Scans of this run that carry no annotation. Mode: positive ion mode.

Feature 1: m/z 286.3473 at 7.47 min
MAJOR (> 25 %):
189.162 143.088 121.105 284.292 209.114 241.150 147.121 193.054 229.079 139.143 187.144 239.200 268.174 182.112 196.111 135.110 140.074 190.049 213.122 160.124 107.089 181.157

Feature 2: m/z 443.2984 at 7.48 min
MAJOR (> 25 %):
323.200 383.219
MINOR (≤ 25 %):
324.202 384.220 355.225 325.198 385.215 441.299 440.310 356.224 295.204 282.267 155.088 231.171 199.113 384.181 123.084 170.104 109.107 219.134 91.052 240.143

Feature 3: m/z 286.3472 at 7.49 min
MAJOR (> 25 %):
123.117 207.175 151.153 141.067 284.301 241.208 139.009 254.222 219.105 136.112 143.100 155.137 271.151 126.005 203.089 222.740 253.212 173.136 281.191 119.086 142.159 123.080

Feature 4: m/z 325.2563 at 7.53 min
MAJOR (> 25 %):
133.099 281.193 181.123 213.119 109.033 123.071 137.133 210.189 263.165 55.910 307.273 157.102 171.117 145.100 166.056 261.187 267.166 229.242 285.227 323.246 114.107 187.155

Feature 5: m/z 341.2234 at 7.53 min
MAJOR (> 25 %):
166.026 165.022 239.176 181.159 177.151 129.075 187.002 267.226 184.038 260.120 95.089 96.092 111.984 183.037 184.115 285.219 297.229 54.920 207.151 251.106 153.020 193.121

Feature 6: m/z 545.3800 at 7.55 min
MAJOR (> 25 %):
407.197 355.137 389.189 408.195 527.303 411.256 267.089 157.049 273.141 337.121 353.654 487.239 154.071 195.031 210.143 238.060 163.141 331.232
MINOR (≤ 25 %):
539.743 311.110 356.143 343.234

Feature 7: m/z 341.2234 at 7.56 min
MAJOR (> 25 %):
233.080 295.225 235.146 97.071 218.169 143.098 133.101 264.270 275.296 193.058 281.193 160.994 207.133 132.084 195.120 142.024 189.126 216.026 239.108 275.144 295.160 167.040

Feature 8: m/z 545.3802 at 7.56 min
MAJOR (> 25 %):
411.247 389.189 267.083 527.301 111.089 407.200 247.167 235.155 490.125 528.309 377.219 97.065 207.116 275.167 408.206 475.298 148.126 157.049 226.214 355.141 393.245 262.185

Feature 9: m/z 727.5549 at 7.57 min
MAJOR (> 25 %):
356.220 575.367 374.210 347.196 355.228 373.239 331.220 518.325 504.304 234.094 425.222 473.262 505.273 392.310 415.199 163.046 522.779 524.168 560.315 351.161 377.230 413.156

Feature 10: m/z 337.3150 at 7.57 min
MAJOR (> 25 %):
335.258 221.112 302.282 235.131 269.146 319.301 150.046 147.119 303.227 225.195 251.112 277.211 201.106 141.070 207.102 135.086 297.170 301.284 130.079 203.143 277.180 306.102

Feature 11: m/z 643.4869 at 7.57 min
MAJOR (> 25 %):
331.224 332.225 341.176
MINOR (≤ 25 %):
333.232 319.222 334.219 342.176 299.203 211.154 308.173 343.228 413.221 331.967 398.221 462.692 283.057 376.265 628.457 355.228 365.666 627.565 288.196

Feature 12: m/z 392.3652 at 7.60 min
MAJOR (> 25 %):
262.178 248.160 323.200 390.214 263.182 374.299 345.197 185.140 357.247 325.217 276.088 252.233 318.196 153.064 96.080 181.046 328.084 109.097 135.078 317.183 292.199 389.728

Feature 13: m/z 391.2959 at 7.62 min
MAJOR (> 25 %):
389.209 248.159 221.178 374.301 262.180 291.228 389.269 247.145 135.081 336.352 217.080 249.168 314.350
MINOR (≤ 25 %):
150.097 348.185 293.140 307.182 149.027 377.165 123.040 164.108 168.876

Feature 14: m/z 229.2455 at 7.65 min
MAJOR (> 25 %):
131.105 109.098 213.164 173.154 125.095 103.075 192.178 117.087 152.054 97.103 107.081 153.089 178.105 209.192 175.088 133.078 176.090 195.138 104.074 141.086 227.161 118.097

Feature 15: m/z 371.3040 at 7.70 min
MAJOR (> 25 %):
309.218 205.084 193.080 310.228 159.114 369.257 245.116 305.207 327.226 159.056 352.311 342.235 269.219
MINOR (≤ 25 %):
157.129 239.136 351.187 175.072 232.125 274.167 134.104 328.723 368.220

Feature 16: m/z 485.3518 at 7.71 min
MAJOR (> 25 %):
227.107 464.517 132.093 482.436 278.235 483.313 282.223 385.219 188.103 365.153 384.239 239.170 464.715 160.142 282.133 91.054 280.134 337.136 471.302 452.255 174.054 195.114

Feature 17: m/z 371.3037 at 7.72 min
MAJOR (> 25 %):
309.219 255.171 205.082 159.114 355.228 369.256 336.344 295.229 133.103 161.098 119.086 361.652 253.157 315.217 341.212 300.229
MINOR (≤ 25 %):
181.071 291.194 165.163 289.116 117.066 256.159

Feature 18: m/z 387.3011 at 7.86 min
MAJOR (> 25 %):
258.159 299.160 217.120
MINOR (≤ 25 %):
259.160 275.163 257.150 301.179 300.163 178.095 369.242 221.116 218.130 204.110 260.175 287.163 220.145 145.104 123.042 121.022 385.227 276.164 341.180

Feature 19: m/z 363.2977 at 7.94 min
MAJOR (> 25 %):
234.159 275.161
MINOR (≤ 25 %):
276.164 346.245 235.161 345.238 361.236 233.152 223.129 251.157 266.150 135.076 263.168 179.107 363.296 247.170 277.223 286.309 245.145 274.150 246.155

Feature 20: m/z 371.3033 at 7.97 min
MAJOR (> 25 %):
369.240 311.193 191.082 302.243
MINOR (≤ 25 %):
353.245 157.067 325.212 133.097 163.075 303.181 197.097 230.114 369.289 157.114 117.070 136.080 175.141 220.109 235.189 241.153 156.083 182.047

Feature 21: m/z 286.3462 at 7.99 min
MAJOR (> 25 %):
189.164 111.123 201.168 207.177 137.092 183.094 225.139 155.031 208.175 266.109 284.282 73.071 128.949 229.197 123.125 239.060 284.330

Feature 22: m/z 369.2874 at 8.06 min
MAJOR (> 25 %):
369.283 367.227 293.208 245.821 135.118 222.195 168.983 158.840 367.186 349.155 165.053 193.209 290.922 344.736 186.891 327.228 217.048 282.070 329.702 354.377 207.139 267.776

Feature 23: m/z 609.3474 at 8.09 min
MAJOR (> 25 %):
591.258 550.245 531.239 504.246 559.237 551.256 517.223 521.252 549.253 515.242 486.201 504.207 486.245 560.242 476.218 489.211 494.227 518.211 605.218 507.226 277.158 563.261

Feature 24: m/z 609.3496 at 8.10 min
MAJOR (> 25 %):
531.239 550.255 476.219 559.232 477.228 485.234 515.242 475.210 560.233 592.263 551.260 505.260 591.259 466.231 503.239 500.213 516.246 518.232 499.224 532.247 581.284 145.062

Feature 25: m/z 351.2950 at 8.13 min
MAJOR (> 25 %):
221.116 349.245 349.215
MINOR (≤ 25 %):
333.239 349.185 222.116 235.126 331.318 281.274 249.133 335.292 111.079 146.112 305.153 182.871 311.141 127.109 268.025 91.052 143.091 192.141 212.194

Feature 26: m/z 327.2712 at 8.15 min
MAJOR (> 25 %):
325.144 286.317 325.268 283.199 281.180 131.082 141.075 268.103 275.102 157.073 199.114 130.077 292.270 266.201 299.685 261.227 147.117 151.146 173.135 287.198 299.186 197.063

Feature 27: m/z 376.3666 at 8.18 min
MAJOR (> 25 %):
374.743 374.201 245.117 244.080 313.170 132.978 196.003 290.265 236.094 359.295 293.180 99.960 315.209 75.919 225.076 277.182 339.162 265.272 271.064 207.980 320.182 328.230

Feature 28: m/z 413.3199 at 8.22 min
MAJOR (> 25 %):
413.320
MINOR (≤ 25 %):
395.255 286.192 327.192 315.193 245.150 333.238 411.251 328.198 316.194 411.310 335.208 354.303 383.773 137.094 195.109 169.105 175.133 184.219 287.203 293.178 369.227

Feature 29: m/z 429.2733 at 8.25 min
MAJOR (> 25 %):
427.258 327.227 427.313 426.326 319.196 344.201 197.136 388.293 233.097 177.013 180.924 205.088 340.174 341.147 223.092 226.952 277.255 376.282 167.012 122.058 395.341 242.138

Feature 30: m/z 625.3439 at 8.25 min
MAJOR (> 25 %):
343.192 547.233 521.258 344.200 349.208 538.253 503.239 504.251 488.217 625.346 608.259 451.212 623.403 325.210 277.156 523.226 537.240 566.236 565.242 623.327 326.229 607.250

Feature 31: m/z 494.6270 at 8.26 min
MAJOR (> 25 %):
337.200 429.224 425.317 427.256 271.093 263.189 189.167 195.101 460.436 251.233 461.321 140.074 172.970 225.094 288.917 147.116 477.520 252.086 337.225 357.238 362.255 259.136

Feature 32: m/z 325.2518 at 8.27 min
MAJOR (> 25 %):
193.121 323.197 185.141 93.080 198.148 171.140 184.011 304.191 168.999 228.051 281.176 267.188 323.313 207.031 269.157 153.063 163.146 264.246 286.281 189.165 305.257 319.189

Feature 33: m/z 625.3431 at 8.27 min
MAJOR (> 25 %):
547.233 548.232 565.247 607.251 538.254 349.211 343.194
MINOR (≤ 25 %):
608.258 325.208 516.218 623.386 622.408 344.191 421.239 465.230 623.237 584.456 549.254 477.262 623.273 466.248 509.263

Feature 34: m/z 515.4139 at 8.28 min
MAJOR (> 25 %):
500.349 319.225 437.232 382.285 395.167 251.063 329.198 215.121 301.167 431.719 500.171 105.067 276.139 366.315 211.140 287.151 313.237 343.198 305.219 467.105 471.209 339.140

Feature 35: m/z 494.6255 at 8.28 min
MAJOR (> 25 %):
491.342 273.139 171.082 429.214 224.119 457.226 224.098 463.255 173.121 323.663 265.136 349.182 168.105 300.695 356.107 93.071 271.322 359.223 445.183 313.120 329.323 99.974

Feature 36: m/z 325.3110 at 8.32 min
MAJOR (> 25 %):
323.196 193.135 131.082 277.217 253.161 152.116 268.204 193.105 227.090 241.287 285.898 295.079 119.099 135.115 158.929 254.065 260.256 301.037 185.127 323.141 145.045 286.314

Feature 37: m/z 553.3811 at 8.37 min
MAJOR (> 25 %):
551.260 551.372 339.136 551.338 320.115 237.110 285.229 356.126 205.057 173.081 511.990 347.211 215.071 486.925 299.206 442.199 479.131 518.319 147.078 188.033 328.119 508.295

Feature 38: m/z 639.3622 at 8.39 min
MAJOR (> 25 %):
561.246 637.271 622.281 560.232 603.261 559.233 621.258 291.192 590.250 604.259 425.264 539.206 564.737 250.065 591.092 597.267 619.141 531.308 562.250 172.128 288.924 544.249

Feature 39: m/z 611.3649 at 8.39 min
MAJOR (> 25 %):
609.268 503.247 531.241
MINOR (≤ 25 %):
535.266 559.232 504.244 567.304 549.237 545.305 501.985 459.220 591.260 421.241 550.252 478.229 577.245 399.738 560.247 361.211 389.209 486.203 609.422

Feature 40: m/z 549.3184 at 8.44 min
MAJOR (> 25 %):
531.234 532.244 475.264 521.243 237.199 488.253 335.280 95.996 461.226 299.196 435.261 302.153 177.085 218.129 433.196 475.313 509.112 175.144 503.236 545.394 308.947 517.217

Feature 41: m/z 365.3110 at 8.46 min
MAJOR (> 25 %):
263.162 149.094 299.201
MINOR (≤ 25 %):
234.158 222.157 347.263 363.295 348.269 185.905 193.119 363.217 333.114 265.166 157.077 251.243 170.108 199.060 363.185 235.180 281.981 192.083 236.132

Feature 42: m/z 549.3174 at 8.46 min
MAJOR (> 25 %):
531.239 502.201 532.245 476.225 547.385 197.102 477.207 300.137 503.254 488.211 195.026 518.232 141.051 118.129 419.200 487.251 371.188 164.078 454.724 448.768 459.191 119.082

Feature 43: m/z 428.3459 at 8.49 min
MAJOR (> 25 %):
226.955 323.116 158.967 125.063 426.254 129.076 130.059 301.293 279.191 319.891 426.192 346.188 105.074 166.093 381.310 189.121 245.148 351.346 385.163 201.160 70.039 425.314

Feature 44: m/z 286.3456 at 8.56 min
MAJOR (> 25 %):
247.243 105.074 215.057 284.293 279.161 164.948 187.112 259.166 186.870 268.297 211.207 155.091 229.119 239.245 248.167 284.331 220.930 156.034 131.014

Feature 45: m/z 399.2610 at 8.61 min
MAJOR (> 25 %):
355.248 279.192 373.256 355.318 239.180 264.149 381.319 193.074 362.948 161.094 358.281 365.373 281.209 355.750 185.128 332.934 189.118 207.065 265.892 317.247 206.224 397.234

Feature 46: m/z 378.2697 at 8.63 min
MAJOR (> 25 %):
182.096 313.211 156.137
MINOR (≤ 25 %):
258.128 165.068 178.074 263.063 157.142 376.242 198.953 357.201 158.969 105.068 220.091 141.063 355.217 106.069 167.138 345.210 371.721 116.052 286.204

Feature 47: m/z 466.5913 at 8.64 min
MAJOR (> 25 %):
464.370 423.232 458.960 391.288 343.224 428.384 306.145 429.332 458.453 167.084 257.014 222.139 205.157 340.277 243.012 243.286 322.235 339.246 419.305 111.079 412.224 419.236

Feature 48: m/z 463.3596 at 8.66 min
MAJOR (> 25 %):
446.358 166.085 414.377 375.059 385.218 331.187 161.987 401.311 148.118 449.409 158.042 294.239 423.243 460.305 134.096 461.428 348.260 201.166 317.166 123.061 195.129 384.109

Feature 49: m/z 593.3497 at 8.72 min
MAJOR (> 25 %):
533.252 534.255 460.226
MINOR (≤ 25 %):
492.260 591.378 461.228 505.221 535.257 564.249 462.235 474.254 591.414 477.239 506.218 591.343 431.184 477.272 575.249 432.190 433.203 446.218 565.279

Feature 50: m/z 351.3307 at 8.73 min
MAJOR (> 25 %):
333.280 349.184 263.186 135.117 258.871 155.026 167.143 185.156 125.134 151.077 157.120
MINOR (≤ 25 %):
241.216 202.798 337.218 349.249 185.097 223.208 293.178 293.274 160.133 258.192 164.149

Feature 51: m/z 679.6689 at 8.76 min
MAJOR (> 25 %):
351.286
MINOR (≤ 25 %):
352.289 339.264 353.292 676.438 677.349 363.206 297.165 503.429 301.168 348.266 161.131 436.346 311.244 367.253 661.430 277.205 358.763 542.726 269.136 371.253 257.077

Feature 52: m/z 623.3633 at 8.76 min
MAJOR (> 25 %):
545.253 592.255 621.271 486.223 621.390 549.239 559.223 476.285 563.270 591.261 273.141 547.041 457.264 219.121 454.519 341.221 305.177 579.621 286.160 532.243 205.074 309.213

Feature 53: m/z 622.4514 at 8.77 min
MAJOR (> 25 %):
563.273 531.230 546.261 607.401 513.243 549.214 620.453 373.258 292.957 305.219 619.402 564.263 588.245 602.800 415.325 546.394 455.238 463.311 465.340 477.299 490.180 521.168

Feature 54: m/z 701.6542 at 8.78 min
MAJOR (> 25 %):
373.270
MINOR (≤ 25 %):
374.267 430.909 699.416 659.406 241.146 371.161 205.140 670.429 185.152 659.283 235.098 264.272 401.255 490.220 682.520 369.163 698.414 343.166 295.011 571.420 361.218

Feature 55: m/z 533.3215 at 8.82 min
MAJOR (> 25 %):
515.241 516.246
MINOR (≤ 25 %):
517.247 531.236 500.222 471.249 491.239 518.237 505.258 531.376 501.226 488.241 476.221 487.237 490.234 503.223 473.234 463.238 219.103 476.253 477.231 237.138

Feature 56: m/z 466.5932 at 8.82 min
MAJOR (> 25 %):
464.307 276.156 334.206 243.291 382.320 441.433 249.181 204.015 320.763 403.019 213.120 356.858 454.223 369.195 399.300 457.857 149.056 331.125 348.884 378.207 463.778 259.124

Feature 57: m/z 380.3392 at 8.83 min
MAJOR (> 25 %):
295.194 314.203 239.140 191.174 331.216 313.197 360.258 226.952 149.141 93.069 211.158 310.089 296.195 157.100 156.141 207.123 217.087 235.107 321.141 161.132 299.113 340.324

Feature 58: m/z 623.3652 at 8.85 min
MAJOR (> 25 %):
551.267 531.237 549.250 503.239 532.242 552.265 485.232 621.275 559.234 550.247 555.234 505.258 591.261 522.261 564.264 620.458 489.260 504.245 605.272 513.236 556.245 475.212

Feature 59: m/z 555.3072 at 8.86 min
MAJOR (> 25 %):
301.211 537.221 302.214
MINOR (≤ 25 %):
553.257 538.229 147.114 508.206 313.205 299.193 552.416 551.440 413.851 386.774 172.084 553.336 418.198 276.212 294.225 422.862 342.240 414.344 535.860

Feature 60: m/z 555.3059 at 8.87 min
MAJOR (> 25 %):
301.211
MINOR (≤ 25 %):
537.223 413.344 302.214 413.845 313.202 295.195 331.217 552.273 285.225 294.236 404.844 538.229 539.253 299.189 553.366 553.269 553.320 404.333 552.395 407.836 414.346

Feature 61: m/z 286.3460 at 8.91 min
MAJOR (> 25 %):
284.293 220.938 284.342 116.109 257.030 71.942 109.098 163.144 186.101 241.077 249.165 211.091 217.078 268.300 230.160 270.154 235.199 105.068 159.119 161.081 245.070 258.218

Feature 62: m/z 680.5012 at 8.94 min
MAJOR (> 25 %):
678.434 365.297 650.404 207.120 488.270 677.360 678.480 107.082 677.448 469.358 651.417 312.691 179.042 369.721 413.263 396.216 120.098 468.160 624.266 167.066 247.200 512.378

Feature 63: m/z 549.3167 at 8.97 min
MAJOR (> 25 %):
476.218 503.239 521.257 522.252 489.226 478.226 476.342 549.324 477.268 448.208 488.209
MINOR (≤ 25 %):
547.334 461.197 477.207 448.177 235.128 348.256 221.140 504.244 445.209 533.221 250.152

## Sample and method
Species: Cyanobacteria
Mass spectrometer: maXis
Preparation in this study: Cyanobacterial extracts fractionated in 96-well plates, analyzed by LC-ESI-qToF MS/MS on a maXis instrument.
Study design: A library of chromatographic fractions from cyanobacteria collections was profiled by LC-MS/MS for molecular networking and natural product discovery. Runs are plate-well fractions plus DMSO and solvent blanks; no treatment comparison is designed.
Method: LC-ESI-qToF MS/MS, maXis
Study: Cyanobacteria
Accession: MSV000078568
